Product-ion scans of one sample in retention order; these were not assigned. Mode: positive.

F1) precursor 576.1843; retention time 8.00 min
m/z | I(rel)
:--- | :---
122.0993 | 90.34
133.0942 | 83.89
198.9735 | 82.23
221.1387 | 88.69
236.7446 | 83.89
246.8955 | 72.57
284.8101 | 72.57
287.0143 | 75.83
300.0874 | 72.57
377.0115 | 77.43
436.1956 | 67.71
471.3224 | 74.17
511.5072 | 100.00
517.9733 | 79.03
537.2398 | 100.00
572.4114 | 75.83
573.4030 | 85.49
573.4223 | 69.37

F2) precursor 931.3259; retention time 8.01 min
m/z | I(rel)
:--- | :---
125.0586 | 2.36
135.0457 | 1.65
153.0544 | 14.60
154.0599 | 1.98
171.0648 | 7.83
253.0729 | 1.48
277.1055 | 1.33
305.1715 | 3.02
365.1955 | 3.48
386.7149 | 1.27
417.2897 | 2.03
418.3137 | 1.54
476.8215 | 1.27
477.3178 | 100.00
477.9020 | 1.27
478.3213 | 38.96
479.3254 | 6.86
480.3354 | 2.55

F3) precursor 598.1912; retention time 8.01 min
m/z | I(rel)
:--- | :---
158.9647 | 61.88
226.9537 | 55.54
256.7395 | 57.14
259.8967 | 57.14
293.1089 | 60.33
298.0532 | 69.86
329.2377 | 57.14
333.1967 | 57.14
367.2788 | 68.26
413.2286 | 63.48
471.3224 | 58.73
491.0153 | 58.73
594.4326 | 57.14
595.3063 | 63.48
595.3773 | 100.00
596.3377 | 82.54
596.3933 | 66.67
596.6522 | 68.26

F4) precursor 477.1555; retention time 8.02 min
m/z | I(rel)
:--- | :---
107.0490 | 15.15
108.0543 | 3.05
111.0438 | 3.53
116.0565 | 3.59
125.0610 | 40.28
135.0446 | 30.88
153.0554 | 100.00
154.0584 | 10.30
171.0661 | 34.13
172.0713 | 3.63
193.0469 | 4.56
253.0672 | 3.92
305.1713 | 29.93
306.1738 | 5.26
365.1934 | 32.28
366.1950 | 6.52
417.2970 | 21.06
418.2985 | 5.26

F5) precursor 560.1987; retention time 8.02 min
m/z | I(rel)
:--- | :---
162.1262 | 34.91
190.1206 | 52.87
197.0811 | 32.42
216.1046 | 25.18
218.1168 | 28.43
236.1257 | 67.07
254.1361 | 39.89
274.1022 | 24.68
276.1162 | 44.38
303.1537 | 38.66
305.1654 | 25.18
388.2433 | 83.01
448.2657 | 64.31
449.2753 | 32.16
498.3560 | 35.91
500.3662 | 100.00
501.3742 | 32.91
558.3676 | 36.14

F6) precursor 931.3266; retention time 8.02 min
m/z | I(rel)
:--- | :---
125.0602 | 1.82
153.0552 | 17.18
171.0211 | 1.45
171.0666 | 9.69
305.1724 | 2.63
319.9115 | 1.42
365.1896 | 9.19
366.2018 | 1.58
417.2979 | 5.08
418.2914 | 1.90
419.2686 | 1.61
447.2903 | 1.63
477.2508 | 1.61
477.3179 | 100.00
478.3205 | 23.30
479.3247 | 5.37
727.0754 | 1.42
929.5842 | 2.71

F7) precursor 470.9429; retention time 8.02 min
m/z | I(rel)
:--- | :---
116.0539 | 56.49
125.0587 | 28.86
125.9396 | 12.02
128.1451 | 11.78
135.0447 | 11.30
136.0492 | 12.02
141.1595 | 12.98
153.0542 | 37.99
153.0759 | 11.54
171.0647 | 15.15
172.1163 | 100.00
173.1201 | 19.47
176.0232 | 11.54
229.1506 | 12.02
288.0435 | 13.22
351.0865 | 11.78
467.8043 | 12.98
469.3840 | 25.24

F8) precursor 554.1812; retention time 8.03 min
m/z | I(rel)
:--- | :---
162.1239 | 32.86
177.1048 | 47.87
190.1170 | 34.28
236.1283 | 71.43
255.1441 | 35.01
279.1572 | 72.89
303.1628 | 45.00
327.7945 | 35.01
386.2268 | 37.15
391.2819 | 100.00
441.2227 | 32.86
459.0668 | 34.28
494.0140 | 36.44
498.3766 | 32.86
529.0247 | 42.87
530.2935 | 42.87
551.6238 | 47.87
552.3198 | 34.28

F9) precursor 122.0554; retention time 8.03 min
m/z | I(rel)
:--- | :---
97.8909 | 27.12
106.0673 | 22.11
107.0730 | 100.00
108.0753 | 18.59

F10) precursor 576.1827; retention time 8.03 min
m/z | I(rel)
:--- | :---
122.0960 | 100.00
123.0991 | 61.48
123.1168 | 60.25
124.0867 | 67.51
133.0941 | 63.88
136.0633 | 55.44
185.8881 | 62.65
236.1171 | 61.48
255.1600 | 55.44
364.1613 | 54.22
466.2545 | 77.11
519.1921 | 55.44
532.3533 | 57.85
537.2459 | 57.85
573.5162 | 50.61
573.8403 | 50.61
574.3862 | 81.97
574.4315 | 95.20

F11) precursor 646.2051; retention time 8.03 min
m/z | I(rel)
:--- | :---
108.0339 | 32.76
121.0162 | 62.70
121.0650 | 29.93
137.0046 | 48.02
160.1181 | 29.37
232.1354 | 42.38
266.0707 | 31.08
294.9755 | 29.93
298.1744 | 28.25
335.2231 | 30.52
391.3005 | 68.95
422.2792 | 32.76
527.3896 | 28.81
584.3891 | 28.81
586.4007 | 58.20
642.9171 | 31.64
643.9247 | 32.20
644.4099 | 100.00

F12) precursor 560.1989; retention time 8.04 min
m/z | I(rel)
:--- | :---
145.0998 | 50.85
151.0718 | 35.59
164.1181 | 52.98
181.1228 | 38.15
190.1216 | 66.55
191.1340 | 38.15
216.1007 | 52.54
236.1294 | 81.76
276.1174 | 57.61
305.1717 | 44.48
318.1334 | 51.69
388.2482 | 50.85
389.2543 | 42.79
393.2898 | 33.47
448.2652 | 95.37
500.3680 | 100.00
503.3277 | 36.01
557.3964 | 35.59

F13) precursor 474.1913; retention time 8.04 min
m/z | I(rel)
:--- | :---
107.0495 | 24.10
116.0533 | 21.45
125.0607 | 22.89
136.0472 | 21.45
153.0539 | 70.36
171.0677 | 33.01
172.0521 | 14.70
172.1151 | 100.00
253.0683 | 20.48
305.1690 | 19.52
362.2268 | 36.62
363.2362 | 16.63
365.1954 | 27.71
366.1919 | 24.34
417.2941 | 20.96
418.3025 | 23.85
431.3253 | 14.70
434.8584 | 14.94

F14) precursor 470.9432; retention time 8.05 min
m/z | I(rel)
:--- | :---
110.0710 | 6.70
116.0536 | 29.25
117.0586 | 6.32
117.0758 | 6.57
153.0562 | 6.96
164.1050 | 6.32
172.1169 | 100.00
173.1204 | 12.37
174.1097 | 11.72
174.1352 | 5.67
193.0796 | 5.41
218.0773 | 6.96
362.2263 | 18.95
424.3476 | 5.28
432.2890 | 5.28
438.7976 | 5.80
444.1671 | 5.54
469.2897 | 5.54

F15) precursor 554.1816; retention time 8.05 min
m/z | I(rel)
:--- | :---
169.9714 | 14.17
184.8918 | 15.24
188.0982 | 14.17
190.1318 | 19.79
197.9748 | 16.31
206.1172 | 14.44
236.1294 | 24.33
279.1585 | 20.32
290.0402 | 23.52
303.1604 | 14.98
334.7244 | 17.38
391.2798 | 100.00
392.2809 | 22.19
443.3076 | 13.90
458.2915 | 13.37
525.2691 | 13.63
551.6261 | 33.68
552.6401 | 13.63

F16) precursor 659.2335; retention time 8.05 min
m/z | I(rel)
:--- | :---
223.1444 | 47.43
224.1465 | 24.70
269.1506 | 25.55
291.1310 | 21.30
306.1985 | 28.96
333.1434 | 100.00
334.1260 | 27.55
353.2133 | 28.11
354.2014 | 22.15
357.2473 | 22.72
381.2767 | 23.57
445.2713 | 26.13
463.2683 | 25.55
465.3291 | 42.04
547.3338 | 40.89
548.3328 | 30.96
599.4313 | 70.98
600.4405 | 44.58

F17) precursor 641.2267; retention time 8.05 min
m/z | I(rel)
:--- | :---
121.0134 | 58.30
137.0098 | 46.78
145.0958 | 20.00
153.0058 | 34.91
214.1199 | 28.12
283.2237 | 17.63
283.2622 | 27.12
301.2195 | 19.67
313.2932 | 17.97
315.0782 | 19.32
317.1870 | 56.25
335.1934 | 17.97
353.2120 | 18.64
365.1896 | 29.83
392.3170 | 21.02
477.3152 | 100.00
478.3184 | 47.80
532.2850 | 21.02

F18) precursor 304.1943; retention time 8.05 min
m/z | I(rel)
:--- | :---
95.0876 | 39.45
123.9132 | 30.27
159.1777 | 22.94
180.9396 | 28.44
212.2378 | 100.00
213.2460 | 50.44
213.2722 | 42.21
220.0923 | 22.94
235.0818 | 39.45
240.2209 | 27.51
245.1039 | 33.03
245.1257 | 14.67
270.1691 | 4.59
272.1371 | 26.61
287.1595 | 41.28
288.1620 | 31.20
302.2670 | 22.94

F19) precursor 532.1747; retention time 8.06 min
m/z | I(rel)
:--- | :---
135.0046 | 47.14
140.1518 | 41.37
142.1665 | 42.33
148.0423 | 40.38
151.0799 | 38.47
187.1169 | 50.00
276.7796 | 39.43
289.1498 | 39.43
322.2084 | 50.00
334.1894 | 39.43
347.1377 | 48.09
357.2445 | 42.33
405.2008 | 39.43
421.0577 | 43.28
493.3689 | 50.99
529.3969 | 79.81
529.7946 | 44.24
530.4038 | 100.00

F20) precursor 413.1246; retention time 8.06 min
m/z | I(rel)
:--- | :---
107.9731 | 21.77
112.9671 | 19.91
121.0171 | 19.45
128.9573 | 21.30
129.9832 | 19.91
130.0672 | 25.00
172.0118 | 24.07
189.0125 | 58.79
190.8873 | 20.84
205.0882 | 26.39
249.0112 | 22.68
301.1056 | 20.37
301.1395 | 100.00
302.1423 | 23.61
349.1245 | 21.30
371.1557 | 22.68
411.3444 | 19.91
411.4547 | 24.54

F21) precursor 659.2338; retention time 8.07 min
m/z | I(rel)
:--- | :---
130.8947 | 22.77
223.1445 | 22.77
269.1499 | 52.51
306.2000 | 46.69
334.1366 | 75.26
353.2065 | 28.57
381.2706 | 64.07
386.2301 | 27.80
417.2771 | 27.41
443.3074 | 25.48
463.2678 | 26.64
465.3221 | 28.57
487.3182 | 28.95
547.3279 | 29.72
548.3336 | 27.02
577.4594 | 28.95
599.4381 | 100.00
600.4368 | 59.83

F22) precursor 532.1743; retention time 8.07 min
m/z | I(rel)
:--- | :---
133.0852 | 26.04
140.1398 | 30.77
142.0669 | 31.94
143.0202 | 28.40
144.9134 | 31.37
199.0854 | 30.77
241.0824 | 26.62
249.9228 | 34.92
322.1336 | 25.45
389.2321 | 32.54
393.3027 | 24.26
417.2318 | 24.26
450.2237 | 31.37
470.3339 | 24.26
495.2956 | 100.00
529.4040 | 32.54
529.4339 | 36.69
530.4155 | 25.45

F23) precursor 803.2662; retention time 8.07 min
m/z | I(rel)
:--- | :---
171.0051 | 2.32
189.0162 | 3.64
301.1407 | 16.00
302.1422 | 1.90
413.2669 | 100.00
414.2688 | 27.27
415.2715 | 3.63

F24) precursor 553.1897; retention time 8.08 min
m/z | I(rel)
:--- | :---
134.9977 | 41.58
160.9682 | 42.47
170.9849 | 52.19
178.9720 | 40.68
193.2124 | 46.02
199.0994 | 45.13
227.0588 | 46.02
298.3506 | 43.37
301.1367 | 62.83
334.3605 | 48.67
346.0670 | 40.68
366.2195 | 41.58
399.2575 | 40.68
402.1671 | 45.13
413.2702 | 84.95
550.6281 | 100.00
551.3795 | 84.02
551.6435 | 64.59

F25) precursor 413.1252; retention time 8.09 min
m/z | I(rel)
:--- | :---
109.9142 | 10.42
109.9350 | 11.83
130.1328 | 11.55
136.1260 | 12.95
169.0073 | 12.95
171.0060 | 39.16
171.1096 | 13.24
172.0142 | 13.53
180.0384 | 9.58
183.9017 | 13.81
189.0170 | 87.30
190.0158 | 10.71
199.1585 | 10.71
287.3110 | 10.71
301.1382 | 100.00
302.1385 | 29.30
302.1637 | 10.71
316.9885 | 11.55

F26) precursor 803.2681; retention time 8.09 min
m/z | I(rel)
:--- | :---
171.0060 | 2.03
189.0163 | 3.47
301.1411 | 15.16
302.1437 | 2.65
413.2670 | 100.00
414.2700 | 35.18
415.2702 | 4.27

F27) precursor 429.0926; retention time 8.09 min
m/z | I(rel)
:--- | :---
123.1124 | 53.24
158.9642 | 46.76
185.0100 | 31.18
199.0318 | 40.26
224.0455 | 42.85
228.7531 | 32.47
229.2018 | 62.37
247.1363 | 37.66
254.1564 | 35.06
269.2161 | 61.03
311.2931 | 100.00
312.2916 | 54.55
324.3301 | 50.64
326.9016 | 42.85
371.1635 | 57.15
371.9544 | 37.66
373.2144 | 33.78
427.3091 | 62.37

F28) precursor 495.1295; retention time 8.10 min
m/z | I(rel)
:--- | :---
108.0774 | 51.09
203.0190 | 43.34
209.0121 | 41.09
224.9700 | 54.42
238.9576 | 38.88
270.3144 | 51.09
283.1866 | 41.09
321.9724 | 46.67
374.2495 | 50.00
383.1652 | 47.75
406.8366 | 61.08
413.2648 | 100.00
414.2688 | 43.34
418.2156 | 41.09
419.1686 | 43.34
455.2201 | 41.09
462.3220 | 47.75
471.3351 | 46.67

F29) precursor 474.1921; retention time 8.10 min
m/z | I(rel)
:--- | :---
116.0532 | 47.97
147.1162 | 15.89
153.0629 | 14.95
171.0628 | 14.95
172.1151 | 100.00
174.1134 | 25.85
249.0700 | 58.89
288.0435 | 15.26
305.1294 | 46.09
306.1321 | 15.26
361.1941 | 36.77
361.2617 | 16.20
362.1913 | 27.73
362.2273 | 31.79
365.1923 | 19.93
387.2080 | 15.26
393.2114 | 16.82
471.1018 | 23.36

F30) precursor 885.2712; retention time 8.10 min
m/z | I(rel)
:--- | :---
107.9698 | 2.55
116.0550 | 3.33
172.1149 | 6.58
184.2393 | 2.38
301.1391 | 5.11
351.6649 | 2.42
378.0516 | 2.34
406.0502 | 2.38
411.3371 | 2.73
413.2672 | 29.27
414.2686 | 12.90
415.2616 | 2.99
474.0976 | 3.33
475.0859 | 4.20
495.2987 | 100.00
496.3016 | 37.35
497.3090 | 6.71
498.3038 | 2.64

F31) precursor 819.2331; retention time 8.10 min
m/z | I(rel)
:--- | :---
158.9642 | 15.43
226.9523 | 22.31
234.0817 | 12.40
244.8389 | 10.74
256.7744 | 11.02
301.1328 | 19.56
307.9961 | 10.47
369.4253 | 12.67
413.2399 | 12.40
420.8777 | 11.02
429.2416 | 100.00
430.2407 | 54.00
431.1679 | 11.57
431.2326 | 17.36
647.4034 | 10.74
679.4278 | 11.57
743.5792 | 12.95
816.5325 | 11.30

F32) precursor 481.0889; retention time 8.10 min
m/z | I(rel)
:--- | :---
133.0827 | 15.25
153.0456 | 23.32
154.0592 | 16.14
171.0017 | 23.32
172.0664 | 19.73
234.1548 | 21.97
237.1029 | 16.59
256.0319 | 18.84
289.8264 | 16.14
301.1382 | 19.73
302.1451 | 21.97
327.1067 | 16.14
366.1871 | 23.32
367.1985 | 19.73
413.2604 | 100.00
414.2658 | 28.71
414.3134 | 17.93
478.7964 | 20.18

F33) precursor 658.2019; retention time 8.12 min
m/z | I(rel)
:--- | :---
201.1281 | 18.43
219.1377 | 25.82
228.1376 | 55.25
246.1496 | 59.98
256.1352 | 19.05
257.1367 | 18.89
274.1419 | 47.25
292.1549 | 62.68
293.1565 | 24.40
310.1683 | 29.44
374.1624 | 21.57
426.2589 | 39.22
486.2797 | 50.08
539.3859 | 23.47
546.3010 | 29.44
547.3061 | 19.84
598.4059 | 100.00
599.4130 | 25.51

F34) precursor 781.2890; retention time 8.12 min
m/z | I(rel)
:--- | :---
171.0045 | 3.53
189.0171 | 3.17
279.1536 | 4.76
280.1592 | 2.01
301.1412 | 16.98
302.1389 | 1.83
303.1434 | 2.61
343.9073 | 1.83
391.2813 | 81.01
392.2822 | 21.62
393.2883 | 9.38
413.1835 | 2.52
413.2642 | 100.00
414.2695 | 31.01
415.2725 | 8.53
416.2642 | 1.86
432.2862 | 2.10
779.5041 | 1.77

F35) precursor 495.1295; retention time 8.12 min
m/z | I(rel)
:--- | :---
108.0814 | 63.35
112.0422 | 68.99
160.1129 | 50.70
180.0970 | 100.00
205.9930 | 50.70
224.8892 | 56.31
226.9471 | 52.09
279.0618 | 61.96
343.1290 | 47.88
357.1573 | 57.71
368.2668 | 52.09
413.2482 | 50.70
421.7229 | 63.35
435.9664 | 57.71
477.2077 | 47.88
490.5164 | 49.27
493.3079 | 52.09
493.3439 | 85.92

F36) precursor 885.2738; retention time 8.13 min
m/z | I(rel)
:--- | :---
116.0527 | 32.35
172.1201 | 32.35
288.0399 | 35.30
342.1711 | 37.50
391.2765 | 47.07
407.1776 | 36.77
413.2711 | 38.23
471.0971 | 33.08
472.1171 | 43.38
473.0971 | 100.00
495.3372 | 43.38
496.2982 | 49.27
503.8070 | 35.30
775.5278 | 44.85
838.9097 | 36.77
881.5862 | 43.38
882.5964 | 33.81
883.5549 | 42.65

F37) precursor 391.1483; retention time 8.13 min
m/z | I(rel)
:--- | :---
95.0311 | 8.78
121.0263 | 15.12
122.0105 | 7.48
146.9856 | 7.32
147.9984 | 6.99
148.9077 | 6.51
149.0224 | 100.00
150.0286 | 14.15
151.0282 | 6.99
159.1648 | 6.02
167.0326 | 7.97
202.8656 | 6.02
209.0147 | 7.97
272.1627 | 6.34
279.1567 | 18.05
280.1602 | 7.32
281.1523 | 7.64
287.9721 | 8.78

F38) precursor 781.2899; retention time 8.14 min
m/z | I(rel)
:--- | :---
123.9417 | 4.46
191.0903 | 3.52
198.1367 | 4.68
237.0750 | 3.67
252.0378 | 4.10
279.1567 | 5.47
301.1376 | 20.21
302.1416 | 9.57
391.2802 | 79.74
391.4828 | 4.03
392.2818 | 17.26
393.2848 | 6.19
413.2635 | 100.00
414.2672 | 17.85
415.2699 | 6.55
416.2717 | 4.46
431.2775 | 3.60
471.0752 | 3.74

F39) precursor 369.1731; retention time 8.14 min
m/z | I(rel)
:--- | :---
95.9276 | 14.33
99.0442 | 39.67
100.0503 | 15.66
109.0331 | 16.66
113.0831 | 17.00
127.0392 | 100.00
142.9332 | 17.33
145.9619 | 13.67
168.0769 | 9.67
186.8851 | 9.00
254.1275 | 8.00
254.2766 | 14.00
324.3404 | 7.33
338.1734 | 11.33
361.0380 | 9.33
367.3543 | 10.33
367.4153 | 8.00
369.1761 | 10.67

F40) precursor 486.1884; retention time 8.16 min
m/z | I(rel)
:--- | :---
139.0745 | 6.73
147.1209 | 7.77
192.8360 | 6.58
245.1035 | 6.73
248.1321 | 6.73
250.1080 | 5.98
258.1347 | 6.43
262.1052 | 21.83
290.0974 | 7.77
297.0504 | 6.13
307.2802 | 6.73
317.7968 | 8.97
356.8754 | 5.98
372.1422 | 7.03
374.2288 | 100.00
375.2331 | 6.13
450.3538 | 6.43
483.2878 | 7.32

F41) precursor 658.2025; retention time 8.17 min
m/z | I(rel)
:--- | :---
117.1014 | 52.04
198.1454 | 42.45
228.1426 | 59.59
246.1506 | 84.90
247.1305 | 38.35
256.1305 | 44.51
274.1414 | 56.82
292.1522 | 100.00
310.1642 | 49.32
314.1528 | 74.64
374.1529 | 77.40
426.2603 | 54.10
486.0047 | 40.41
497.3770 | 39.03
538.3884 | 45.87
572.3887 | 48.62
588.3191 | 42.45
598.4000 | 50.00

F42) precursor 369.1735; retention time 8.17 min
m/z | I(rel)
:--- | :---
99.0422 | 100.00
127.0362 | 82.47
142.1591 | 54.08
155.9575 | 55.43
184.8827 | 48.65
215.0222 | 45.96
281.1304 | 31.09
283.2835 | 47.30
296.1661 | 41.91
300.1939 | 55.43
324.3243 | 64.87
341.1669 | 43.26
344.0108 | 16.22
364.0738 | 40.56
367.0076 | 41.91

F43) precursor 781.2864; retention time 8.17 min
m/z | I(rel)
:--- | :---
226.9534 | 29.15
296.8687 | 33.11
297.2803 | 29.81
301.1545 | 33.11
308.8872 | 29.81
319.1393 | 30.47
338.9245 | 29.81
351.1908 | 41.72
371.1652 | 34.45
374.1915 | 31.13
378.8102 | 28.47
391.2802 | 100.00
395.3096 | 31.13
413.2703 | 93.36
414.2604 | 72.85
486.8779 | 30.47
779.5162 | 47.02
779.5588 | 30.47

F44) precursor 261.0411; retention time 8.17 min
m/z | I(rel)
:--- | :---
146.8265 | 34.63
202.0870 | 100.00
246.1203 | 55.79
247.1393 | 73.10

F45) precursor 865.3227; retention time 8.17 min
m/z | I(rel)
:--- | :---
105.0714 | 78.33
126.9825 | 83.32
216.9117 | 79.94
226.1595 | 73.33
226.9533 | 78.33
265.9635 | 84.94
285.1155 | 73.33
290.1753 | 78.33
377.2585 | 81.63
392.9428 | 74.95
399.2209 | 90.01
421.2654 | 73.33
495.3019 | 100.00
501.2997 | 96.62
609.4026 | 81.63
782.9393 | 78.33
845.8012 | 73.33
863.5063 | 81.63

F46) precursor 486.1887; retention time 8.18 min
m/z | I(rel)
:--- | :---
109.0770 | 7.53
111.0795 | 5.23
143.0886 | 7.40
149.0999 | 7.53
186.1162 | 6.12
225.7379 | 6.63
244.0952 | 11.60
245.9364 | 5.23
262.1025 | 38.65
263.1073 | 6.50
310.8143 | 5.48
354.0127 | 5.48
372.9531 | 5.36
374.1379 | 5.61
374.2302 | 100.00
375.2312 | 26.02
377.4598 | 5.23
460.4668 | 5.36

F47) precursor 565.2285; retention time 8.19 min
m/z | I(rel)
:--- | :---
140.9540 | 15.58
157.1003 | 12.46
158.9615 | 15.30
192.1983 | 13.88
202.1183 | 12.46
205.9647 | 14.16
226.9488 | 16.71
275.0536 | 16.43
281.2919 | 20.68
302.0433 | 26.07
303.0562 | 14.73
304.0481 | 23.79
370.1985 | 14.73
409.1523 | 12.74
414.1660 | 24.37
433.3362 | 15.01
562.3812 | 13.88
563.3720 | 100.00

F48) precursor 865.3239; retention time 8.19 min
m/z | I(rel)
:--- | :---
121.0629 | 59.69
234.9687 | 59.69
259.0855 | 61.19
263.0893 | 100.00
274.9645 | 59.69
278.2083 | 74.63
303.1290 | 70.17
387.1377 | 71.64
388.8430 | 70.17
399.2372 | 68.64
439.1476 | 65.65
473.1604 | 56.72
487.3527 | 82.09
516.1629 | 61.19
795.4810 | 71.64
802.0018 | 76.10
805.5268 | 62.71
862.6380 | 58.22

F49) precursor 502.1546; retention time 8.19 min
m/z | I(rel)
:--- | :---
129.9898 | 91.95
143.0124 | 96.00
154.1260 | 100.00
160.0325 | 94.01
184.8874 | 91.95
252.8682 | 67.98
253.8734 | 81.96
282.9824 | 67.98
283.0092 | 96.00
301.0742 | 75.97
311.1161 | 67.98
389.2321 | 73.97
437.2270 | 65.98
442.2771 | 69.98
466.3453 | 67.98
469.2894 | 98.00
499.3546 | 94.01
500.3804 | 69.98

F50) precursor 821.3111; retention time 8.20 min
m/z | I(rel)
:--- | :---
122.0965 | 100.00
226.9529 | 82.33
265.2274 | 86.26
268.0027 | 80.39
352.1503 | 98.01
357.1239 | 84.32
369.2227 | 92.13
445.8378 | 80.39
446.9142 | 84.32
551.7635 | 92.13
578.0103 | 80.39
610.7698 | 86.26
651.8145 | 92.13
666.4023 | 78.39
686.9450 | 88.20
715.7643 | 78.39
719.5339 | 88.20
780.5861 | 78.39

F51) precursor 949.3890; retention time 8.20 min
m/z | I(rel)
:--- | :---
201.8552 | 8.42
226.9596 | 7.45
241.1748 | 8.25
243.9321 | 8.09
262.1071 | 9.22
265.9637 | 6.96
286.2628 | 7.45
340.1570 | 7.28
362.9282 | 7.28
374.2350 | 9.22
375.2240 | 11.65
432.9510 | 8.58
474.3084 | 7.28
486.3543 | 100.00
487.3563 | 57.91
488.3687 | 6.96
582.7764 | 7.28
947.4155 | 19.58

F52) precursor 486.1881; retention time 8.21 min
m/z | I(rel)
:--- | :---
107.0844 | 4.64
163.0858 | 5.59
184.8855 | 5.28
192.9135 | 4.75
194.0929 | 4.75
195.0618 | 5.80
198.2099 | 4.64
228.9036 | 5.70
245.1379 | 4.64
262.1058 | 38.17
263.1053 | 8.23
339.1885 | 4.75
358.2153 | 4.75
374.2296 | 100.00
375.2314 | 30.59
376.2354 | 4.54
476.2651 | 6.01
483.2618 | 5.48

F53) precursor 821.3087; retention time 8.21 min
m/z | I(rel)
:--- | :---
152.0697 | 50.57
226.9485 | 100.00
236.9926 | 45.97
265.9636 | 45.97
294.8900 | 49.43
310.1829 | 50.57
329.2484 | 50.57
332.0531 | 44.81
360.8608 | 45.97
361.1671 | 45.97
373.3105 | 52.86
375.2357 | 52.86
413.2688 | 45.97
515.2904 | 48.27
606.9684 | 51.73
659.3103 | 56.32
751.3929 | 47.14
795.3348 | 64.34

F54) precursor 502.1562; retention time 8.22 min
m/z | I(rel)
:--- | :---
107.9698 | 53.66
140.0504 | 62.21
140.1399 | 59.77
158.9617 | 54.88
174.9896 | 68.31
213.1034 | 50.00
230.9316 | 59.77
252.8698 | 100.00
281.8050 | 52.44
311.2775 | 50.00
318.8693 | 50.00
343.2694 | 64.65
367.0688 | 63.43
371.1564 | 51.22
375.2049 | 56.10
439.3393 | 48.78
455.3262 | 51.22
474.2389 | 58.54

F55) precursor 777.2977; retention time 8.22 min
m/z | I(rel)
:--- | :---
310.1339 | 91.97
314.1389 | 62.11
339.1592 | 55.20
360.1692 | 66.68
369.8960 | 59.78
413.2579 | 100.00
415.2862 | 48.30
416.9995 | 48.30
433.0420 | 50.58
437.4849 | 48.30
439.1600 | 52.92
449.2734 | 51.75
473.2988 | 54.04
535.0754 | 51.75
620.4135 | 55.20
664.2459 | 51.75
692.3910 | 62.11
746.0037 | 62.11

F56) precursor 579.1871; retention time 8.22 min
m/z | I(rel)
:--- | :---
120.9884 | 25.52
134.0603 | 28.65
155.0713 | 22.92
166.9077 | 27.60
216.9206 | 22.39
233.0262 | 26.03
282.9555 | 24.48
356.1804 | 25.52
371.1564 | 24.48
467.2554 | 38.01
523.7780 | 21.87
539.1760 | 21.87
554.3470 | 30.73
555.3268 | 31.76
559.3488 | 21.87
576.3902 | 42.70
576.8828 | 30.20
577.3742 | 100.00

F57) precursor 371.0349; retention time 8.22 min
m/z | I(rel)
:--- | :---
113.0367 | 3.47
113.1235 | 24.30
169.0125 | 25.68
181.9904 | 12.50
211.1352 | 38.89
255.2204 | 30.57
263.0375 | 38.18
265.0426 | 12.50
287.1356 | 24.30
289.0814 | 6.95
294.7534 | 36.11
307.1827 | 32.64
310.0883 | 11.80
310.3056 | 31.25
325.3309 | 11.80
368.4191 | 100.00
369.2799 | 26.39
369.4232 | 47.22

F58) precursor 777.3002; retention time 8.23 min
m/z | I(rel)
:--- | :---
129.9898 | 78.08
135.0068 | 85.89
158.9642 | 74.98
174.1298 | 70.27
217.1053 | 74.98
242.8529 | 78.08
243.9490 | 74.98
254.8899 | 71.83
265.9669 | 74.98
284.8133 | 82.79
365.1267 | 90.59
370.1257 | 76.53
371.1634 | 100.00
372.2423 | 73.42
385.1742 | 87.44
491.9063 | 78.08
578.1873 | 76.53
718.4797 | 92.15

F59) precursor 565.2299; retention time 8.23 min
m/z | I(rel)
:--- | :---
129.9830 | 13.64
135.0044 | 10.77
158.9634 | 18.42
173.0835 | 11.72
174.1246 | 10.28
184.8828 | 19.86
210.1243 | 11.48
226.9506 | 10.28
226.9745 | 12.44
229.1235 | 10.53
235.1243 | 11.24
287.1592 | 11.24
414.1757 | 22.49
455.2880 | 13.39
519.9589 | 12.92
546.4840 | 10.53
562.5212 | 10.77
563.3711 | 100.00

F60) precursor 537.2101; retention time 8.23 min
m/z | I(rel)
:--- | :---
133.0437 | 68.26
158.9617 | 100.00
175.1450 | 84.11
184.8936 | 65.08
216.9148 | 68.26
225.0476 | 63.49
226.9626 | 71.43
237.1152 | 69.84
253.2593 | 73.02
282.2808 | 88.91
319.7990 | 66.67
338.6866 | 84.11
371.1608 | 79.38
379.2367 | 76.20
503.2537 | 68.26
531.4308 | 88.91
534.3621 | 68.26
535.3319 | 73.02

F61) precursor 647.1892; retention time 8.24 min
m/z | I(rel)
:--- | :---
121.0131 | 54.06
139.0042 | 36.50
201.1347 | 37.17
218.1212 | 34.45
226.9545 | 32.44
232.2309 | 41.23
235.1342 | 100.00
243.9408 | 52.72
254.1596 | 33.11
263.1266 | 49.33
267.8723 | 37.17
282.1478 | 35.82
391.3025 | 79.72
562.3419 | 49.33
587.3927 | 69.61
645.4227 | 34.45
645.4865 | 55.41
645.5997 | 44.59

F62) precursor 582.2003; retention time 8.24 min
m/z | I(rel)
:--- | :---
120.9862 | 54.03
140.0786 | 44.83
158.9669 | 50.57
198.1343 | 49.43
199.0935 | 43.68
226.9501 | 48.29
250.1680 | 48.29
287.1390 | 45.97
298.3556 | 47.14
371.0498 | 56.32
467.2679 | 100.00
512.3580 | 52.89
525.2367 | 42.54
543.1531 | 47.14
548.8454 | 43.68
579.3940 | 42.54
580.3524 | 89.65
580.4001 | 80.44

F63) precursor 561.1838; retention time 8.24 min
m/z | I(rel)
:--- | :---
117.0886 | 38.61
184.8867 | 40.59
209.1129 | 44.54
226.9566 | 39.59
291.1969 | 40.59
313.9837 | 40.59
362.2043 | 38.61
406.2949 | 40.59
410.1633 | 51.47
450.2400 | 38.61
489.7281 | 38.61
491.6547 | 48.50
520.4946 | 38.61
536.8494 | 57.42
558.4462 | 85.15
559.3788 | 66.34
559.4694 | 38.61
559.5087 | 100.00

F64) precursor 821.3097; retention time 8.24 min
m/z | I(rel)
:--- | :---
107.8974 | 70.02
132.1384 | 85.01
226.9533 | 71.71
241.0852 | 90.03
261.1494 | 68.37
283.0995 | 66.68
397.7512 | 80.03
410.1553 | 80.03
413.2684 | 100.00
460.8596 | 66.68
579.3891 | 80.03
587.3110 | 68.37
737.1890 | 71.71
739.5090 | 88.34
757.5158 | 76.69
809.5026 | 76.69
817.6659 | 76.69
819.5223 | 71.71

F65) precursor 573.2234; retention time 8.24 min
m/z | I(rel)
:--- | :---
129.9878 | 58.46
132.9978 | 64.94
184.8909 | 54.56
219.1158 | 57.14
226.9536 | 54.56
243.1228 | 66.22
247.0518 | 62.32
248.1291 | 67.55
253.1706 | 55.85
255.1410 | 55.85
288.1077 | 55.85
344.2215 | 59.75
371.1564 | 100.00
415.2659 | 57.14
460.2660 | 55.85
461.2980 | 72.74
506.3525 | 61.04
570.3559 | 85.73

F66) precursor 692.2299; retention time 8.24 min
m/z | I(rel)
:--- | :---
164.0735 | 24.35
200.0906 | 34.18
228.0859 | 40.16
255.2364 | 24.35
306.1999 | 23.93
311.3197 | 24.78
368.2813 | 24.35
419.2501 | 26.49
450.2811 | 22.22
499.3501 | 23.50
520.3079 | 24.78
632.4486 | 56.01
633.4341 | 31.20
653.3110 | 55.13
654.3229 | 24.78
654.8871 | 23.50
688.4689 | 29.05
689.5244 | 100.00

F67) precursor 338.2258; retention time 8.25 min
m/z | I(rel)
:--- | :---
95.0872 | 100.00
97.0678 | 64.55
100.0739 | 60.30
100.1139 | 74.46
101.1171 | 46.80
107.0865 | 95.02
111.0792 | 50.34
114.0952 | 85.11
121.1037 | 55.32
125.0947 | 48.22
135.1193 | 86.52
136.1178 | 56.01
139.1115 | 58.15
149.1353 | 65.97
153.1277 | 63.82
156.1380 | 46.80
205.1888 | 37.60
326.1827 | 39.01

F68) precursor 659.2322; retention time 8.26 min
m/z | I(rel)
:--- | :---
223.1447 | 100.00
226.1570 | 33.67
269.1493 | 53.98
305.1571 | 45.06
306.2045 | 41.60
331.1982 | 38.12
333.1429 | 68.83
334.1305 | 37.62
353.2074 | 40.61
375.1784 | 43.08
381.2742 | 35.15
417.2828 | 61.91
465.3338 | 42.10
487.3241 | 44.57
577.4313 | 47.04
577.4655 | 35.15
599.4376 | 62.90
600.4504 | 78.21

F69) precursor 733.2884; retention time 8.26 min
m/z | I(rel)
:--- | :---
175.9495 | 69.76
176.9674 | 53.97
186.8883 | 59.24
215.1423 | 68.45
242.9494 | 53.97
265.9543 | 100.00
341.2999 | 53.97
351.1952 | 60.55
379.8381 | 69.76
399.1938 | 52.66
419.8091 | 55.28
424.7332 | 52.66
426.3015 | 61.86
559.3354 | 55.28
559.5237 | 53.97
564.7238 | 71.07
718.4779 | 59.24
730.9729 | 82.90

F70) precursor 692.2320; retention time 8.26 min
m/z | I(rel)
:--- | :---
182.0764 | 18.62
186.8557 | 11.93
200.0889 | 12.76
228.0915 | 11.93
316.1889 | 12.55
360.3225 | 15.89
363.1957 | 18.41
498.3487 | 22.39
499.3441 | 22.18
520.3238 | 21.34
579.7348 | 11.93
580.3320 | 25.51
611.4680 | 13.60
632.4445 | 48.12
633.4500 | 16.32
689.5156 | 100.00
690.5207 | 50.63
690.5968 | 16.53

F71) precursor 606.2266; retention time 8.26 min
m/z | I(rel)
:--- | :---
151.1216 | 26.29
163.0301 | 26.29
173.0601 | 25.78
190.1182 | 39.18
217.1234 | 63.38
234.1434 | 25.27
258.1473 | 97.95
265.1272 | 25.78
276.1606 | 75.78
322.1628 | 57.23
323.1678 | 39.70
336.1797 | 100.00
364.1718 | 91.75
449.3204 | 25.78
494.3139 | 51.56
603.4841 | 31.45
604.4149 | 46.90
604.6816 | 25.78

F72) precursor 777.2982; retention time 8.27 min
m/z | I(rel)
:--- | :---
184.8884 | 61.69
186.0241 | 52.13
203.1100 | 82.95
207.0890 | 61.69
236.0899 | 50.00
259.0890 | 57.44
269.9680 | 63.82
277.0910 | 50.00
296.0639 | 54.25
304.1559 | 55.31
420.2333 | 51.06
441.3041 | 71.26
494.3200 | 51.06
495.9054 | 50.00
708.9445 | 57.44
733.3851 | 50.00
775.5138 | 100.00
775.5904 | 51.06

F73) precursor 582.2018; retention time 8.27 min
m/z | I(rel)
:--- | :---
138.0627 | 47.44
156.9882 | 46.39
158.9702 | 43.32
170.0882 | 55.69
175.0452 | 61.85
242.9649 | 47.44
265.0138 | 41.25
267.2151 | 40.22
270.1675 | 41.25
282.2900 | 57.73
283.2640 | 43.32
443.2240 | 45.37
443.2617 | 39.17
468.2772 | 46.39
505.2968 | 70.10
506.3576 | 46.39
553.4578 | 39.17
579.3823 | 100.00

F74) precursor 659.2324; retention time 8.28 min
m/z | I(rel)
:--- | :---
177.1418 | 25.42
223.1451 | 72.31
269.1489 | 59.03
307.2025 | 27.69
333.1431 | 39.53
334.1346 | 38.40
335.2686 | 26.27
353.2092 | 34.47
417.2666 | 41.22
418.2551 | 22.31
465.3316 | 30.23
487.3057 | 21.47
547.3287 | 36.99
548.3490 | 29.65
577.4512 | 34.75
578.4628 | 50.00
599.4341 | 100.00
600.4337 | 42.64

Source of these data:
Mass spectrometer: maXis
Study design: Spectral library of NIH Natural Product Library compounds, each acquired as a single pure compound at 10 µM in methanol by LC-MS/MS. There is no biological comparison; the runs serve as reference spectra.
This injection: run type: standard; method: Bruker maXis qTOF, positive ESI, C18 reversed phase LC-MS/MS; material: natural product library compound MLS001141399
Project: NIH Natural Products Library
Repository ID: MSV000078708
